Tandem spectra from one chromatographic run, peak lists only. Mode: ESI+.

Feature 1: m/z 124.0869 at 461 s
115.9619;2%
124.0865;100%

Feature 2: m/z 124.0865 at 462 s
115.9684;8%
124.0887;100%

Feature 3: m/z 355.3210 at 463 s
97.0975;64%
99.0635;58%
129.0620;39%
165.1640;36%
181.1940;57%
188.1795;22%
191.1710;46%
199.1776;37%
225.0605;25%
291.3003;59%
293.8951;28%
314.2852;41%
331.3049;100%
333.3008;37%
353.2151;32%
353.2565;18%

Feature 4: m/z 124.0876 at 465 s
115.9628;8%
124.0867;100%

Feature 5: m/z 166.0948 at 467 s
124.0914;15%
124.2060;5%
166.0959;100%

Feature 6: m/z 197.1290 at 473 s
82.9474;10%
120.0820;10%
197.1310;100%

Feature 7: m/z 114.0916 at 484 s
112.9682;24%
114.0913;100%

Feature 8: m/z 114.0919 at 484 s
113.0677;26%
114.0536;11%
114.0908;100%

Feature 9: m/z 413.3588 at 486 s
107.0835;58%
109.1032;100%
139.1063;43%
141.1590;57%
143.0715;36%
166.0799;17%
177.1628;47%
196.8457;43%
197.1244;49%
198.8277;55%
239.2033;40%
240.2234;52%
275.1534;65%
286.1565;53%
346.8582;34%
350.3293;48%
359.3350;55%
360.3273;43%

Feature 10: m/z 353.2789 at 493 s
100.0795;7%
109.1031;10%
205.1477;7%
213.1246;5%
222.0440;9%
239.0993;5%
284.2950;8%
285.2574;6%
293.0885;7%
332.8929;3%
333.2994;10%
339.7905;7%
353.2741;100%

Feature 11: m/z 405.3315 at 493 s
93.0715;3%
163.0871;2%
213.2209;1%
358.9018;4%
405.3312;100%

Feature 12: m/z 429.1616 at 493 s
150.0907;72%
167.0641;66%
167.1012;63%
171.1145;52%
181.0810;100%
196.0087;73%
221.0365;42%
272.8733;41%
277.0826;51%
293.0573;54%
329.1501;49%
336.3268;67%
341.3166;73%
346.1425;51%
367.2036;56%
399.2095;44%
427.2838;15%

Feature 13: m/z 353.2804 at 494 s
269.0484;72%
286.7971;49%
301.2816;64%
331.2960;100%
351.2327;81%

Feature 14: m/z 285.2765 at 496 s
85.1027;100%
95.0797;44%
103.0781;100%
125.0928;31%
167.1403;40%
201.1925;46%
205.2162;60%
262.8578;33%
283.2920;51%

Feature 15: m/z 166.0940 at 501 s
80.9424;10%
120.0751;7%
124.0448;16%
124.0699;14%
125.0951;15%
134.0856;20%
166.0967;100%

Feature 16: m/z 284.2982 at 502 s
82.9433;75%
164.9330;100%
171.1411;56%
243.1324;39%
270.2968;22%

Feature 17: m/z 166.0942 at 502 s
120.0792;98%
124.0897;100%
125.0881;42%

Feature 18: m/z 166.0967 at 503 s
124.0905;10%
166.0963;100%

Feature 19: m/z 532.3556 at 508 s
197.1354;12%
228.0874;14%
237.1497;12%
249.0583;37%
251.0497;7%
282.2633;11%
292.2033;20%
302.7971;12%
305.0473;16%
305.0848;12%
305.1235;21%
306.1336;6%
307.1391;14%
339.7808;11%
361.0785;12%
361.1527;11%
361.1903;53%
362.1951;20%
417.0227;12%
417.2596;59%
418.2634;14%
473.2244;10%
473.3156;100%
474.3130;65%
500.3481;10%
502.7383;7%

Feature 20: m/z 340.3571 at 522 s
95.0869;17%
151.0691;20%
170.1523;14%
199.9874;19%
211.2028;16%
213.0345;11%
280.8658;19%
283.2097;8%
321.2772;7%
321.3057;17%
338.3405;38%
340.3524;100%

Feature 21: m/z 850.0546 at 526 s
225.9344;11%
283.2757;18%
289.1176;10%
289.9377;12%
295.0006;11%
309.1747;20%
310.9372;12%
318.9084;15%
328.9507;12%
344.7820;17%
375.2353;12%
411.2870;11%
411.9372;24%
437.9568;19%
509.3687;12%
522.5757;20%
537.5094;12%
578.8071;9%
619.9969;14%
622.9993;11%
635.9692;15%
682.0126;14%
685.4113;8%
748.4838;14%
808.0082;100%
808.9881;30%
809.0246;32%
809.9530;9%

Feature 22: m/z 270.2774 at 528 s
95.0775;11%
212.1677;12%
233.2275;6%
270.2749;100%

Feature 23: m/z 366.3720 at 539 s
80.9494;15%
101.0797;21%
123.1084;26%
163.0643;14%
184.1741;21%
198.1707;21%
205.2018;25%
212.1999;11%
219.1006;13%
240.2329;16%
277.7842;7%
279.2688;16%
283.1404;15%
331.2442;7%
331.3328;19%
349.3322;15%
350.3282;16%
350.3552;15%
366.3669;100%

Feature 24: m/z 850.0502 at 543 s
186.1007;25%
189.9147;11%
192.1396;24%
230.9017;22%
251.1852;14%
260.9592;8%
342.7330;11%
347.0831;13%
349.2512;36%
358.8051;16%
360.9369;10%
373.0652;14%
452.9478;30%
460.3925;8%
583.9636;13%
592.0397;14%
635.9651;11%
650.8661;24%
656.0017;9%
663.4920;16%
682.0272;9%
685.4393;18%
690.4675;14%
808.0042;100%
809.0170;17%
847.0112;11%
847.5908;10%
850.0470;19%

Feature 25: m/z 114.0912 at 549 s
114.0625;17%
114.0915;100%

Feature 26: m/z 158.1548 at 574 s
117.0074;10%
117.9495;29%
158.1516;100%

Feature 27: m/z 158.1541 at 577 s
99.0842;15%
102.0845;12%
117.9576;12%
158.1571;100%

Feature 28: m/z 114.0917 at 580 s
114.0322;14%
114.0906;100%

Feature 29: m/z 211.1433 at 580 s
99.8654;4%
108.8548;8%
147.0788;3%
151.0933;9%
168.1054;8%
211.1399;100%

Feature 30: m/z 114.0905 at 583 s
114.0896;100%
114.1110;11%

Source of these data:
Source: Staphylococcus epidermidis
Acquired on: maXis
Sample: material: bacterial culture supernatant extract; medium: Tryptic Soy Broth; extract: methanol; setting: healthy human skin isolate
Study: Staphylococcus healthy skin isolates
